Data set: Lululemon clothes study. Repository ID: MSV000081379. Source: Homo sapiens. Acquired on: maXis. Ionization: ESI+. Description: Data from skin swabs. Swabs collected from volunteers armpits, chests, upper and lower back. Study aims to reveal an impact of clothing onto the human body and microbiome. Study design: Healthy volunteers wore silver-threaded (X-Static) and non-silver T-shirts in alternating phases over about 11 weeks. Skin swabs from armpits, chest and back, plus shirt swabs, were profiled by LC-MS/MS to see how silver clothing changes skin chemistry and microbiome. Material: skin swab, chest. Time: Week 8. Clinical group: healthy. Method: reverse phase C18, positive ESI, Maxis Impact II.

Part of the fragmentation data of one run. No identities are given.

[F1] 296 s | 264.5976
# strong [above 15% of base peak]
133.066; 206.109; 253.096; 168.101; 254.091; 178.090; 112.994; 134.071; 146.976; 149.001; 243.027; 124.993; 252.174; 227.055; 251.062
# weak [below 15%]
171.143; 132.001; 155.108

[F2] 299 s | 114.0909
# strong [above 15% of base peak]
114.091; 113.055

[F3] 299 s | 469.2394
# strong [above 15% of base peak]
469.238; 251.175; 281.135; 184.074; 143.110; 203.172; 467.309; 95.088; 248.176; 416.246; 177.087; 185.132; 393.274; 123.052; 262.166; 446.085; 242.053; 319.150

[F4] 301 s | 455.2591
# strong [above 15% of base peak]
455.262; 295.151; 453.193; 366.168; 207.111; 453.243; 284.125; 409.174; 136.087; 238.094; 280.134; 301.139; 183.099; 187.109; 190.159; 229.109; 237.069; 296.828

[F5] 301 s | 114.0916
# strong [above 15% of base peak]
114.091; 113.966
# weak [below 15%]
114.125

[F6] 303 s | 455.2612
# strong [above 15% of base peak]
455.262; 239.126; 433.738; 445.324; 99.042; 207.139; 387.212; 413.682; 148.064; 175.160; 261.151; 135.117; 163.126; 295.289; 211.093; 311.192; 377.233; 382.933

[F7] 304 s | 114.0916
# strong [above 15% of base peak]
114.092; 113.961

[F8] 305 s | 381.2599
# strong [above 15% of base peak]
381.262
# weak [below 15%]
297.154; 372.191; 363.217; 378.139; 245.071; 379.244; 378.763; 127.112; 342.163; 231.100; 239.103; 262.175; 209.053; 299.148; 379.271; 149.096; 235.095

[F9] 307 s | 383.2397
# strong [above 15% of base peak]
383.239; 381.262
# weak [below 15%]
373.144; 191.142; 268.142; 374.681; 309.200; 139.107; 367.260; 167.074; 363.247; 263.066; 99.081; 143.079; 221.025; 310.223; 366.241; 303.164

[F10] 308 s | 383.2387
# strong [above 15% of base peak]
383.240; 381.260
# weak [below 15%]
381.303; 381.721; 153.088; 289.073; 309.203; 330.246; 349.235; 367.293; 380.683; 207.030; 265.085; 380.400; 187.115; 381.185; 231.169; 320.200

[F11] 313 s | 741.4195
# strong [above 15% of base peak]
268.264; 269.268; 371.324; 437.190
# weak [below 15%]
218.101; 728.319; 371.396; 739.349; 590.089; 270.279; 439.197; 177.057; 521.182; 438.186; 739.464; 371.128; 472.103; 735.577

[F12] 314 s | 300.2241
# strong [above 15% of base peak]
117.055; 268.265; 300.227; 118.057; 217.954; 257.137; 228.119; 97.118; 109.102; 117.079; 151.116; 238.248
# weak [below 15%]
207.185; 282.228; 281.210; 99.081; 165.119; 281.165

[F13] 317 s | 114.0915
# strong [above 15% of base peak]
114.090; 97.034

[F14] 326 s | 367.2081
# strong [above 15% of base peak]
367.208; 331.263; 191.188; 347.274; 131.085; 275.196; 356.199; 365.227
# weak [below 15%]
291.160; 304.146; 321.213; 227.112; 293.144; 313.250; 348.239; 264.140; 269.242; 305.172

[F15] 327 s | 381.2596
# strong [above 15% of base peak]
381.260; 207.148; 221.102; 266.153; 334.923; 259.211; 364.140; 365.129; 379.242; 109.064; 366.290; 261.048; 364.300; 191.182; 252.164; 341.133; 347.266; 333.190

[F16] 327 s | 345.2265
# strong [above 15% of base peak]
217.141; 175.094; 218.151; 203.129; 132.090; 207.179; 93.072; 224.124; 228.061; 316.147; 343.129; 131.092; 328.268; 281.238; 107.048; 291.200; 135.120; 235.016

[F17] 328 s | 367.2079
# strong [above 15% of base peak]
367.207; 365.178; 265.118; 151.077
# weak [below 15%]
109.099; 137.129; 224.983; 359.250; 135.115; 365.220; 125.055; 247.095; 273.148; 293.229; 163.116; 211.134; 237.154; 308.160

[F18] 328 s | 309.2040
# strong [above 15% of base peak]
309.200; 175.110; 181.081; 268.109; 293.209; 245.099; 137.097; 211.140; 293.171; 129.050; 282.144
# weak [below 15%]
289.199; 307.172

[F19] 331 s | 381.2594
# strong [above 15% of base peak]
381.258; 305.161; 379.204; 136.917; 121.041; 294.086; 124.077; 273.125; 236.180; 317.218; 341.132; 257.141; 271.026; 375.132; 153.027; 241.130; 190.951; 309.214

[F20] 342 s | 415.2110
# strong [above 15% of base peak]
133.064; 131.069; 281.143; 171.101; 413.196; 306.171; 360.660; 199.133; 396.365; 257.121; 283.155; 272.997; 366.050; 167.077; 359.258; 232.133; 379.274
# weak [below 15%]
151.065

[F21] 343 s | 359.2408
# strong [above 15% of base peak]
217.142; 189.111; 97.104; 125.096; 359.241; 218.147; 181.121; 249.190; 316.191; 357.143; 93.072; 319.132; 109.101; 188.870; 241.156; 137.097; 153.086; 169.127

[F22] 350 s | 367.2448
# strong [above 15% of base peak]
367.249; 173.136; 315.170; 281.144; 365.277; 357.723; 119.090; 340.680; 351.289; 305.203; 275.140; 181.119; 287.173; 322.170; 328.153; 114.053; 350.189; 243.179

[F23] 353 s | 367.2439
# strong [above 15% of base peak]
367.247; 365.150; 188.086; 215.155; 289.161; 129.084; 365.083; 132.026
# weak [below 15%]
202.128; 161.130; 365.285; 363.768; 123.043; 218.127; 262.179; 288.173; 329.110; 243.151

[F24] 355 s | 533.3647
# strong [above 15% of base peak]
533.365; 531.364; 166.095; 323.143; 261.006; 530.360
# weak [below 15%]
227.139; 357.147; 133.088; 333.139; 475.353; 531.244; 238.106; 298.202; 179.090; 253.091; 342.277; 451.493

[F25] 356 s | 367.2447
# strong [above 15% of base peak]
367.246; 365.229
# weak [below 15%]
358.213; 350.304; 124.992; 329.211; 126.097; 349.258; 355.024; 352.249; 365.197; 285.072; 232.206; 285.166; 305.222; 298.191; 347.292; 245.061

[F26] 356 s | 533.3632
# strong [above 15% of base peak]
533.364; 277.009; 195.057; 531.367; 524.647; 107.087; 317.150; 518.380; 94.074; 347.225; 293.209; 498.342; 250.248; 385.236; 411.930; 220.081; 446.295; 513.360

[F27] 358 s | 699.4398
# strong [above 15% of base peak]
699.447; 697.404; 483.345; 227.133; 295.149; 696.739; 617.336; 203.177; 372.248; 374.241; 533.763
# weak [below 15%]
405.271; 481.281; 191.154; 315.163; 316.859; 163.113; 388.192

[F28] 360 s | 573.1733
# strong [above 15% of base peak]
573.171
# weak [below 15%]
571.351; 163.123; 526.304; 551.989; 494.813; 398.250; 425.127; 174.094; 381.095; 531.406; 109.053; 251.124; 311.174; 141.158; 209.110; 274.090; 298.215

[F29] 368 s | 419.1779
# strong [above 15% of base peak]
341.266; 118.093; 343.273; 319.221; 207.117; 305.099; 396.000; 273.007; 320.293; 400.328; 115.076; 321.144; 161.125; 201.150; 327.183; 124.117; 417.266; 261.222

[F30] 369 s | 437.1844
# strong [above 15% of base peak]
437.189; 419.178; 341.269; 421.227; 296.238; 361.231; 366.163; 399.209; 420.186; 435.295; 375.233; 401.173; 225.121; 342.263; 171.104; 215.178; 358.229; 365.145

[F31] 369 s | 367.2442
# strong [above 15% of base peak]
367.245; 365.138
# weak [below 15%]
327.202; 161.136; 365.259; 346.198; 350.145; 365.164; 186.133; 361.247; 363.157; 133.084; 200.064; 365.221; 249.078; 246.076; 339.186; 299.349

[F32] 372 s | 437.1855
# strong [above 15% of base peak]
419.178; 341.265; 345.209; 180.107; 305.192; 420.183; 342.266; 383.153; 421.216; 365.150; 242.152; 434.037; 435.242; 113.060; 421.187; 367.270; 291.013; 171.091

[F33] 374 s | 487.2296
# strong [above 15% of base peak]
487.229; 407.330; 267.181; 458.719; 173.136; 177.089; 171.041; 233.075; 327.287; 397.003; 133.097; 240.117; 467.260; 167.069; 240.160; 310.061; 309.010; 441.231

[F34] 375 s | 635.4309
# strong [above 15% of base peak]
635.432; 339.151; 615.324; 247.220; 93.074; 177.118; 549.264; 411.242; 477.261; 476.369; 184.993; 301.180; 464.234; 632.410; 148.035; 321.170; 419.245; 600.427

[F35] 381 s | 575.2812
# strong [above 15% of base peak]
575.285; 455.322
# weak [below 15%]
239.091; 394.148; 573.342; 171.059; 365.239; 107.087; 257.242; 277.218; 573.371; 352.246; 440.973; 471.324; 495.394; 221.197; 242.093; 323.219

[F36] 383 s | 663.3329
# strong [above 15% of base peak]
663.337
# weak [below 15%]
543.389; 544.389; 371.163; 299.183; 458.290; 139.074; 347.174; 624.767; 133.084; 643.381; 661.307; 661.463; 209.090; 383.276; 279.138; 223.129; 287.242

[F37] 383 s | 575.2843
# strong [above 15% of base peak]
575.284; 455.336; 573.342; 573.395; 506.032; 209.113; 523.267; 456.305; 380.680; 495.391; 409.199; 133.102; 284.108; 195.062; 233.072; 319.147; 496.237; 253.139

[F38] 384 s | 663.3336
# strong [above 15% of base peak]
663.337; 543.387
# weak [below 15%]
133.086; 544.386; 661.401; 117.097; 572.831; 363.237; 545.381; 177.108; 165.134; 371.178; 559.377; 563.407; 583.406; 115.076; 320.136; 430.278

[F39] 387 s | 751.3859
# strong [above 15% of base peak]
751.389; 631.439
# weak [below 15%]
353.203; 632.470; 417.259; 123.045; 469.342; 749.439; 432.235; 580.348; 309.144; 389.237; 312.247; 371.205; 180.999; 311.257; 323.212; 371.159

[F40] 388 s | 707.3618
# strong [above 15% of base peak]
707.366; 587.422; 355.193; 357.212; 193.134; 687.514; 407.267; 184.994; 413.184; 413.156; 175.144; 232.116; 233.194; 235.095
# weak [below 15%]
413.237; 703.418; 205.124; 259.179

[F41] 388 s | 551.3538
# strong [above 15% of base peak]
551.355; 133.088; 473.366; 107.087; 239.137; 413.188; 477.571; 545.887; 474.369; 549.339; 117.091; 165.091; 233.068; 371.227; 405.196; 341.262; 473.328; 113.134

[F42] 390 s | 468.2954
# strong [above 15% of base peak]
468.297; 465.819; 99.117; 466.303; 457.812; 373.714
# weak [below 15%]
217.140; 89.059; 257.247; 265.170; 158.104; 333.185; 466.378; 133.087; 169.122; 437.242; 96.091; 111.114

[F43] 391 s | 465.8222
# strong [above 15% of base peak]
89.060; 133.086; 457.318; 177.109; 283.177; 311.209; 144.076; 157.099; 443.284; 97.106; 177.150; 257.248; 377.221; 457.842; 181.063; 297.226; 281.171; 333.175

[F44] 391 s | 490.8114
# strong [above 15% of base peak]
490.813; 133.087; 177.110; 272.698; 361.224; 89.047; 309.172; 97.082; 378.209; 191.188; 205.112; 335.218; 113.127; 153.101; 333.187; 188.102; 221.137; 487.354

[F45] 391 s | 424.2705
# strong [above 15% of base peak]
424.273; 133.087; 144.074; 177.116; 237.127; 407.173
# weak [below 15%]
389.256; 89.060; 413.305; 157.099; 240.151; 346.231; 87.048; 271.118; 85.102; 333.187; 407.283; 284.185

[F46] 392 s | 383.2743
# strong [above 15% of base peak]
383.277; 360.119; 289.084; 267.158; 363.318; 183.178; 125.084; 187.150; 289.273; 205.121; 190.956; 209.084; 239.128; 270.197; 298.161; 381.246; 252.069; 353.214

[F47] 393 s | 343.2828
# strong [above 15% of base peak]
117.054; 343.284; 118.060; 119.077; 175.152; 111.114; 299.262; 325.288; 264.237; 341.254
# weak [below 15%]
199.029; 282.278; 341.280; 225.189; 275.087; 331.742; 147.114; 235.245

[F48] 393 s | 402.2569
# strong [above 15% of base peak]
402.258; 318.197; 127.166; 365.327; 249.153; 307.177; 400.307; 157.101; 400.248; 188.132; 347.155; 385.189; 198.173; 254.141; 307.081; 355.140; 399.753; 227.022

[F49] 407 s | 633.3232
# strong [above 15% of base peak]
633.326
# weak [below 15%]
513.375; 514.372; 469.352; 603.853; 344.340; 337.104; 382.150; 515.387; 553.462; 631.399; 329.221; 515.591; 513.311; 585.395; 631.440; 515.301; 243.124

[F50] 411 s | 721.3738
# strong [above 15% of base peak]
721.379; 601.430
# weak [below 15%]
602.418; 602.442; 439.456; 641.487; 421.287; 509.285; 597.402; 137.139; 621.441; 385.187; 383.179; 655.103; 663.445; 702.867; 377.218; 400.292

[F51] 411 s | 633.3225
# strong [above 15% of base peak]
633.326
# weak [below 15%]
513.376; 239.088; 481.819; 511.359; 232.070; 586.383; 117.093; 151.031; 322.242; 231.155; 456.714; 514.379; 407.139; 512.264; 555.369; 623.866; 553.390

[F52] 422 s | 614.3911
# strong [above 15% of base peak]
614.395; 117.093; 611.930; 173.153; 115.111; 612.429
# weak [below 15%]
215.143; 611.394; 115.078; 133.093; 159.150; 246.116; 428.203; 243.123; 527.375; 210.114; 241.093; 282.904

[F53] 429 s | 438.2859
# strong [above 15% of base peak]
438.288; 133.087
# weak [below 15%]
329.188; 435.783; 221.140; 428.298; 89.064; 127.150; 276.155; 285.166; 392.207; 131.049; 239.146; 169.078; 393.209; 90.062; 333.186; 217.105

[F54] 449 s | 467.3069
# strong [above 15% of base peak]
467.308; 133.088; 457.275; 125.124; 178.113; 242.285; 381.017; 115.072; 177.107; 351.195; 351.707; 404.338; 451.341; 124.083; 199.107; 202.114; 344.081; 308.328

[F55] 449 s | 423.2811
# strong [above 15% of base peak]
423.282
# weak [below 15%]
177.109; 199.130; 221.133; 159.139; 258.807; 97.103; 289.158; 421.282; 362.815; 399.260; 318.193; 233.072; 309.185; 239.149; 410.185; 188.099; 111.120

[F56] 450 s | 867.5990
# strong [above 15% of base peak]
867.602
# weak [below 15%]
612.197; 842.235; 449.912; 690.504; 863.592; 457.241; 562.657; 642.593; 177.110; 113.132; 509.257; 779.543; 824.568; 863.616; 133.083; 405.212; 283.262

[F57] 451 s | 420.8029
# strong [above 15% of base peak]
339.289; 232.130; 321.110; 85.099; 175.130; 133.083; 412.310; 117.078; 255.072; 381.282; 373.314; 377.272; 233.169; 393.243; 419.258; 307.172; 340.284; 141.164

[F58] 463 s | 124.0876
# strong [above 15% of base peak]
124.087; 123.098; 124.041; 123.966

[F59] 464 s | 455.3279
# strong [above 15% of base peak]
117.090; 175.131; 115.112; 233.174; 173.154; 291.216; 369.260; 429.276; 231.191; 231.153; 175.162; 99.040; 425.301; 429.308; 230.888; 176.122; 290.243; 101.094

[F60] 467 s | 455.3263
# strong [above 15% of base peak]
117.090; 115.112; 175.134; 173.154; 231.195; 233.173; 429.282; 174.159
# weak [below 15%]
118.094; 81.031; 249.205; 135.101; 291.217; 311.219; 101.096; 108.085; 407.301; 369.263

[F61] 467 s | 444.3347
# strong [above 15% of base peak]
115.111; 117.092; 175.134; 233.172; 424.375; 234.177; 291.215; 173.155; 116.114; 174.165; 205.021; 310.834; 176.135; 291.180; 175.163; 424.079; 292.316; 424.457

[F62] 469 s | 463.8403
# strong [above 15% of base peak]
115.112; 173.150; 81.031; 117.083; 314.863; 231.173; 350.204; 133.083; 116.117; 214.154; 312.218; 185.137; 274.170; 425.306; 115.080; 329.092; 371.224; 281.055

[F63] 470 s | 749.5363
# strong [above 15% of base peak]
749.538
# weak [below 15%]
629.457; 215.143; 311.224; 746.969; 707.473; 670.526; 291.248; 658.466; 117.093; 162.907; 716.672; 207.022; 328.200; 445.303; 480.234; 630.464; 747.468

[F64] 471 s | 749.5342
# strong [above 15% of base peak]
749.538
# weak [below 15%]
745.593; 485.222; 528.285; 117.097; 585.228; 630.465; 157.126; 532.358; 628.456; 703.300; 628.331; 491.392; 625.409; 291.214; 629.466; 737.485; 367.164

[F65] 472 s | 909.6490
# strong [above 15% of base peak]
173.154; 909.654; 117.091; 115.113; 175.134; 233.175; 174.158; 173.124; 159.139; 101.098; 480.867; 231.196; 349.269; 231.159; 273.205; 466.341; 596.546; 233.121

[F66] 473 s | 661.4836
# strong [above 15% of base peak]
661.486; 541.413
# weak [below 15%]
628.426; 185.110; 557.415; 117.084; 459.258; 175.107; 217.120; 618.922; 637.882; 563.402; 189.147; 280.277; 581.401; 653.905; 499.672; 89.060

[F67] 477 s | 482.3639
# strong [above 15% of base peak]
115.113; 173.154; 117.090; 175.134; 233.176; 231.197; 174.159; 371.237; 101.096; 115.079
# weak [below 15%]
291.214; 135.105; 176.137; 214.160; 81.032; 99.081; 189.150; 407.303

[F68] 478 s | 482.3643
# strong [above 15% of base peak]
173.155; 115.112; 117.091; 233.175; 175.133; 291.217; 174.157; 81.032
# weak [below 15%]
135.100; 214.156; 176.138; 349.257; 101.097; 429.285; 116.117; 157.121; 307.250; 231.195

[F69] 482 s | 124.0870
# strong [above 15% of base peak]
124.088; 123.946; 123.092; 124.061
# weak [below 15%]
124.163

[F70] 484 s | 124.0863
# strong [above 15% of base peak]
124.087
# weak [below 15%]
120.193

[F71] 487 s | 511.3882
# strong [above 15% of base peak]
173.154; 117.093; 115.111; 175.131; 81.032; 233.174; 116.116; 231.195; 174.160
# weak [below 15%]
185.131; 430.290; 291.217; 176.136; 118.094; 234.170; 369.253; 429.283; 445.310

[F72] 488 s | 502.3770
# strong [above 15% of base peak]
117.092; 115.112; 175.133; 233.174; 173.153; 291.217; 99.075
# weak [below 15%]
101.096; 289.220; 175.168; 234.176; 290.243; 158.131; 135.103; 115.076; 236.177; 174.155; 465.346

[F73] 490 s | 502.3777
# strong [above 15% of base peak]
117.091; 115.112; 175.132; 173.155; 233.176; 176.137; 174.157; 118.095; 251.185
# weak [below 15%]
116.115; 291.220; 407.302; 234.119; 425.319; 101.097; 97.105; 99.080; 309.154

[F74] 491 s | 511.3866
# strong [above 15% of base peak]
115.112; 173.155; 117.092; 175.133; 233.175; 81.032; 231.195
# weak [below 15%]
291.221; 174.156; 214.158; 429.283; 115.074; 232.199; 387.272; 289.237; 101.095; 311.219; 191.164
